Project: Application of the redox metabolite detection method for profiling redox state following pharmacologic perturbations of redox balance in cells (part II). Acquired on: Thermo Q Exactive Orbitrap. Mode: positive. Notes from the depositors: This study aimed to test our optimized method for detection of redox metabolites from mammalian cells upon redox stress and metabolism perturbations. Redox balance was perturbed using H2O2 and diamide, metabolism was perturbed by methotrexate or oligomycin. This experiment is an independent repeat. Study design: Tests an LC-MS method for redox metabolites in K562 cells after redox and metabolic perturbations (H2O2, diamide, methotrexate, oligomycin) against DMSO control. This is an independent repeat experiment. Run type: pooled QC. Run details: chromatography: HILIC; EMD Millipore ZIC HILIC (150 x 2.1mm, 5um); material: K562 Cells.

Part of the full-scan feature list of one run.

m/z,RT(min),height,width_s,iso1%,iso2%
103.131,3.60,8.3e4,13,-,-
118.501,3.60,6.9e4,15,-,-
118.122,3.63,8.7e5,13,-,-
113.071,3.63,5.9e5,11,-,-
283.103,3.63,5.1e5,19,-,-
901.859,3.63,3.0e5,23,-,-
876.919,3.63,2.8e5,21,-,-
356.278,3.63,2.1e5,83,-,-
240.101,3.63,2.1e5,11,-,-
234.159,3.63,1.3e5,15,-,-
150.112,3.67,8.5e5,17,-,-
874.922,3.67,8.0e5,21,-,-
532.014,3.67,7.7e5,26,-,-
312.129,3.67,3.2e5,19,-,-
449.980,3.67,3.1e5,19,-,-
882.871,3.67,2.9e5,21,-,-
523.955,3.67,1.7e5,23,-,-
171.138,3.67,1.6e5,36,-,-
184.180,3.67,1.5e5,32,-,-
576.409,3.67,1.5e5,43,-,-
491.947,3.67,1.4e5,21,-,-
100.112,3.67,1.4e5,41,-,-
97.101,3.67,8.1e4,15,-,-
151.061,3.71,7.0e5,15,-,-
412.935,3.71,2.9e5,30,-,-
97.652,3.71,1.7e5,19,-,-
97.651,3.71,1.6e5,19,-,-
877.915,3.71,1.5e5,13,-,-
125.036,3.71,1.4e5,17,-,-
212.212,3.71,1.4e5,15,-,-
357.087,3.71,1.0e5,15,-,-
445.935,3.74,4.6e5,21,-,-
190.107,3.74,4.5e5,75,-,-
143.081,3.74,4.0e5,15,-,-
473.973,3.74,3.4e5,23,-,-
201.024,3.74,2.6e5,17,-,-
894.848,3.74,2.6e5,23,42,69
478.000,3.74,2.3e5,21,-,-
123.091,3.74,2.3e5,30,-,-
533.016,3.74,1.7e5,23,-,-
